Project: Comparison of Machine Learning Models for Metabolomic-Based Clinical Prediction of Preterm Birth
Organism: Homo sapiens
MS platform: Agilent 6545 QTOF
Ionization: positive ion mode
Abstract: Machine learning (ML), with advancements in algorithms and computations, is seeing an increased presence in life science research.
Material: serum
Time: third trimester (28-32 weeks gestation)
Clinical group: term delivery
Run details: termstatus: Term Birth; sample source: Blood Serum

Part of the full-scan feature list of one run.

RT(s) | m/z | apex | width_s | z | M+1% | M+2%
500 | 498.307 | 2.6e3 | 11 | - | - | -
500 | 280.189 | 1.2e3 | 6 | - | - | -
500 | 105.561 | 9.6e2 | 3 | - | - | -
501 | 307.114 | 2.7e3 | 4 | 1 | 16 | -
501 | 220.167 | 7.4e2 | 3 | - | - | -
501 | 393.187 | 4.7e3 | 4 | 1 | 18 | -
501 | 498.809 | 1.4e3 | 12 | - | - | -
502 | 357.166 | 1.1e3 | 5 | - | - | -
502 | 316.283 | 1.4e3 | 4 | - | - | -
502 | 251.088 | 8.0e2 | 4 | - | - | -
502 | 254.120 | 3.0e3 | 3 | 1 | 23 | -
502 | 637.410 | 2.7e3 | 14 | - | - | -
503 | 311.145 | 4.3e3 | 4 | 1 | 14 | -
503 | 476.294 | 2.3e3 | 11 | 1 | 18 | -
503 | 279.192 | 1.5e3 | 10 | - | - | -
503 | 235.130 | 8.8e2 | 5 | - | - | -
503 | 255.156 | 2.6e3 | 3 | - | - | -
503 | 195.583 | 9.2e2 | 4 | - | - | -
503 | 263.161 | 5.9e3 | 4 | 1 | 14 | -
503 | 204.090 | 3.6e3 | 3 | 2 | 21 | -
503 | 386.252 | 2.7e3 | 3 | 1 | 18 | -
503 | 251.162 | 1.5e3 | 4 | - | - | -
503 | 208.065 | 1.2e3 | 3 | - | - | -
503 | 452.187 | 8.9e2 | 4 | - | - | -
503 | 224.603 | 8.0e2 | 5 | - | - | -
504 | 593.385 | 3.7e3 | 12 | 1 | 29 | 8
504 | 351.215 | 3.4e3 | 4 | 1 | 30 | -
504 | 759.427 | 1.7e3 | 2 | 1 | 31 | -
504 | 476.795 | 1.1e3 | 11 | - | - | -
504 | 370.228 | 9.1e2 | 3 | - | - | -
504 | 638.414 | 8.7e2 | 10 | - | - | -
504 | 333.166 | 3.6e3 | 4 | 1 | 20 | -
504 | 341.119 | 2.6e3 | 3 | 1 | 15 | -
504 | 407.202 | 2.6e3 | 7 | 1 | 21 | -
504 | 244.637 | 1.4e3 | 4 | - | - | -
504 | 265.148 | 9.1e2 | 4 | 2 | 49 | -
504 | 454.281 | 1.8e3 | 12 | 2 | 51 | -
504 | 432.309 | 1.3e3 | 4 | 1 | 39 | -
505 | 450.320 | 5.8e3 | 3 | 1 | 24 | -
505 | 414.298 | 2.4e3 | 3 | 1 | 30 | -
505 | 269.171 | 4.3e3 | 4 | 1 | 11 | -
505 | 275.161 | 2.1e3 | 15 | 1 | 19 | -
505 | 550.362 | 1.3e3 | 12 | - | - | -
505 | 307.047 | 2.9e3 | 4 | 1 | 15 | -
505 | 137.522 | 1.5e3 | 4 | - | - | -
505 | 242.069 | 1.5e3 | 3 | - | - | -
505 | 121.028 | 1.3e3 | 3 | - | - | -
505 | 114.502 | 1.2e3 | 4 | - | - | -
505 | 172.052 | 8.4e2 | 4 | - | - | -
506 | 467.166 | 2.9e3 | 3 | 1 | 24 | -
506 | 455.223 | 2.0e3 | 6 | 1 | 25 | -
506 | 93.989 | 1.1e3 | 3 | - | - | -
506 | 324.037 | 7.8e2 | 5 | - | - | -
506 | 549.359 | 6.0e3 | 12 | - | - | -
506 | 299.182 | 5.1e3 | 4 | 1 | 18 | -
506 | 325.161 | 3.6e3 | 4 | 1 | 17 | -
506 | 544.403 | 9.6e2 | 11 | - | - | -
506 | 267.134 | 8.8e2 | 4 | - | - | -
507 | 251.127 | 1.9e3 | 4 | - | - | -
507 | 209.117 | 1.1e3 | 4 | - | - | -
508 | 345.166 | 1.1e3 | 10 | - | - | -
508 | 500.377 | 1.1e3 | 11 | 1 | 27 | -
508 | 439.228 | 3.4e3 | 5 | - | - | -
509 | 397.218 | 1.8e3 | 4 | 1 | 28 | -
509 | 313.176 | 1.2e3 | 5 | - | - | -
509 | 349.161 | 1.2e3 | 6 | - | - | -
510 | 319.150 | 3.9e3 | 4 | 1 | 17 | -
510 | 432.268 | 1.5e3 | 12 | - | - | -
510 | 321.166 | 1.2e3 | 10 | - | - | -
510 | 462.278 | 7.5e2 | 11 | - | - | -
510 | 411.197 | 1.0e3 | 6 | 1 | 22 | -
510 | 195.101 | 7.7e2 | 4 | - | - | -
511 | 332.315 | 1.6e3 | 4 | 1 | 20 | -
511 | 171.138 | 1.2e3 | 4 | - | - | -
511 | 153.127 | 1.2e3 | 3 | - | - | -
512 | 339.177 | 5.8e3 | 4 | 1 | 14 | 6
512 | 213.096 | 3.0e3 | 4 | 2 | 21 | -
512 | 231.135 | 2.8e3 | 4 | 1 | 15 | -
512 | 462.310 | 1.8e3 | 11 | - | - | -
512 | 456.351 | 1.1e3 | 10 | 1 | 25 | -
512 | 365.189 | 1.0e3 | 4 | - | - | -
512 | 295.188 | 1.0e3 | 6 | - | - | -
512 | 659.406 | 9.1e2 | 10 | - | - | -
512 | 209.153 | 5.7e3 | 4 | 1 | 12 | -
512 | 331.150 | 3.5e3 | 4 | 1 | 16 | -
512 | 405.187 | 1.7e3 | 4 | 1 | 15 | -
512 | 404.262 | 9.1e2 | 3 | 1 | 32 | -
512 | 317.171 | 7.8e2 | 8 | - | - | -
512 | 431.200 | 7.5e2 | 3 | - | - | -
513 | 233.608 | 1.6e3 | 4 | 2 | 26 | -
513 | 253.119 | 1.3e3 | 4 | - | - | -
513 | 335.218 | 9.1e2 | 5 | - | - | -
513 | 410.254 | 8.9e2 | 10 | - | - | -
513 | 423.234 | 8.6e2 | 4 | - | - | -
513 | 306.203 | 2.0e3 | 3 | - | - | -
513 | 281.171 | 1.8e3 | 8 | - | - | -
513 | 305.171 | 1.1e3 | 7 | - | - | -
513 | 483.254 | 9.1e2 | 8 | - | - | -
513 | 121.089 | 1.1e3 | 4 | - | - | -
513 | 305.207 | 1.0e3 | 12 | - | - | -
